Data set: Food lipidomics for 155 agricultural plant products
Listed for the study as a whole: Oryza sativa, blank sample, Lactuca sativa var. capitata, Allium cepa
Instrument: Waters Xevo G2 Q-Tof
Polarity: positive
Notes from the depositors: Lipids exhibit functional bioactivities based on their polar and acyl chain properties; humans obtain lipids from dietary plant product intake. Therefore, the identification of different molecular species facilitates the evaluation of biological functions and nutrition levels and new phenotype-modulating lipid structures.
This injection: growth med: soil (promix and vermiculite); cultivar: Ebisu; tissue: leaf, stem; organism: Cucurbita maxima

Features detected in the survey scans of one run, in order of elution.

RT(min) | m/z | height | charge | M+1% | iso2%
8.85 | 149.932 | 1.2e3 | - | - | -
8.85 | 998.952 | 6.1e2 | - | - | -
8.85 | 832.796 | 3.8e2 | - | - | -
8.86 | 719.647 | 1.5e3 | 1 | 45 | -
8.86 | 410.386 | 9.2e2 | - | - | -
8.86 | 838.783 | 6.6e2 | - | - | -
8.86 | 714.504 | 6.4e2 | - | - | -
8.86 | 831.770 | 5.8e2 | - | - | -
8.86 | 207.158 | 5.6e2 | - | - | -
8.86 | 894.560 | 4.8e2 | - | - | -
8.86 | 1005.845 | 4.4e2 | 1 | 80 | -
8.86 | 842.760 | 3.0e2 | - | - | -
8.86 | 147.933 | 1.3e3 | - | - | -
8.86 | 546.511 | 1.2e3 | - | - | -
8.86 | 562.524 | 7.7e2 | - | - | -
8.86 | 880.617 | 4.4e2 | - | - | -
8.86 | 338.339 | 3.2e2 | - | - | -
8.87 | 918.837 | 1.0e3 | 1 | 54 | -
8.87 | 1022.898 | 7.7e2 | - | - | -
8.87 | 882.767 | 4.4e2 | - | - | -
8.87 | 689.503 | 4.2e2 | - | - | -
8.87 | 463.431 | 3.5e2 | - | - | -
8.87 | 698.685 | 3.3e2 | - | - | -
8.88 | 756.560 | 6.8e2 | - | - | -
8.88 | 836.721 | 5.0e2 | - | - | -
8.88 | 795.689 | 5.0e2 | - | - | -
8.88 | 832.780 | 3.6e2 | - | - | -
8.89 | 792.567 | 4.8e2 | - | - | -
8.89 | 881.738 | 4.3e2 | - | - | -
8.89 | 367.334 | 3.1e2 | - | - | -
8.89 | 712.494 | 4.5e2 | - | - | -
8.89 | 695.471 | 3.4e2 | - | - | -
8.90 | 873.579 | 4.1e2 | - | - | -
8.90 | 393.349 | 4.1e2 | - | - | -
8.90 | 671.449 | 3.6e2 | - | - | -
8.90 | 852.803 | 3.5e2 | - | - | -
8.90 | 1023.853 | 3.5e2 | - | - | -
8.90 | 918.868 | 3.2e2 | - | - | -
8.91 | 733.664 | 6.8e2 | - | - | -
8.91 | 944.853 | 6.3e2 | - | - | -
8.91 | 634.647 | 5.6e2 | - | - | -
8.91 | 784.532 | 5.1e2 | - | - | -
8.91 | 695.658 | 4.8e2 | - | - | -
8.91 | 714.498 | 4.7e2 | - | - | -
8.91 | 721.652 | 4.7e2 | - | - | -
8.91 | 1227.345 | 3.1e2 | - | - | -
8.92 | 697.580 | 1.5e3 | - | - | -
8.92 | 778.526 | 5.7e2 | - | - | -
8.92 | 392.297 | 4.8e2 | - | - | -
8.92 | 690.514 | 4.6e2 | - | - | -
8.93 | 338.342 | 4.0e2 | - | - | -
8.93 | 203.184 | 3.2e2 | - | - | -
8.93 | 780.553 | 3.2e2 | - | - | -
8.94 | 719.663 | 1.4e3 | - | - | -
8.94 | 802.743 | 1.2e3 | 1 | 49 | -
8.94 | 1367.235 | 9.0e2 | 1 | 98 | -
8.94 | 803.732 | 6.3e2 | - | - | -
8.94 | 410.378 | 4.7e2 | - | - | -
8.94 | 1350.214 | 4.3e2 | - | - | -
8.94 | 666.595 | 3.0e2 | - | - | -
8.95 | 733.649 | 6.7e2 | 1 | 65 | -
8.95 | 1028.893 | 3.1e2 | - | - | -
8.96 | 952.827 | 1.4e3 | - | - | -
8.96 | 690.491 | 6.1e2 | - | - | -
8.96 | 1126.925 | 5.8e2 | - | - | -
8.96 | 907.769 | 4.6e2 | - | - | -
8.96 | 881.747 | 4.3e2 | - | - | -
8.96 | 889.565 | 3.9e2 | - | - | -
8.97 | 367.339 | 5.7e2 | - | - | -
8.97 | 839.786 | 4.7e2 | - | - | -
8.97 | 691.641 | 4.5e2 | - | - | -
8.97 | 890.041 | 4.3e2 | 2 | 72 | -
8.97 | 369.350 | 4.3e2 | - | - | -
8.97 | 285.252 | 4.0e2 | - | - | -
8.97 | 954.836 | 3.7e2 | - | - | -
8.98 | 1020.813 | 1.0e3 | - | - | -
8.98 | 881.621 | 7.6e2 | 1 | 42 | -
8.98 | 666.614 | 6.1e2 | - | - | -
8.98 | 167.035 | 4.8e2 | - | - | -
8.98 | 708.670 | 4.0e2 | - | - | -
8.99 | 795.689 | 5.9e2 | - | - | -
8.99 | 327.306 | 4.5e2 | - | - | -
8.99 | 259.244 | 4.4e2 | - | - | -
9.00 | 879.613 | 6.2e2 | - | - | -
9.00 | 714.509 | 5.9e2 | - | - | -
9.01 | 707.626 | 4.3e2 | - | - | -
9.01 | 285.263 | 3.9e2 | - | - | -
9.01 | 865.788 | 3.7e2 | - | - | -
9.02 | 562.534 | 5.3e2 | - | - | -
9.02 | 842.784 | 4.5e2 | - | - | -
9.02 | 573.478 | 4.0e2 | - | - | -
9.02 | 563.536 | 3.3e2 | - | - | -
9.02 | 199.170 | 3.1e2 | - | - | -
9.02 | 879.596 | 6.3e2 | - | - | -
9.02 | 795.705 | 4.8e2 | - | - | -
9.02 | 928.791 | 4.0e2 | - | - | -
9.02 | 463.431 | 3.6e2 | - | - | -
9.02 | 396.365 | 3.2e2 | - | - | -
9.03 | 1024.878 | 7.3e2 | - | - | -
9.03 | 893.529 | 6.5e2 | 1 | 54 | -
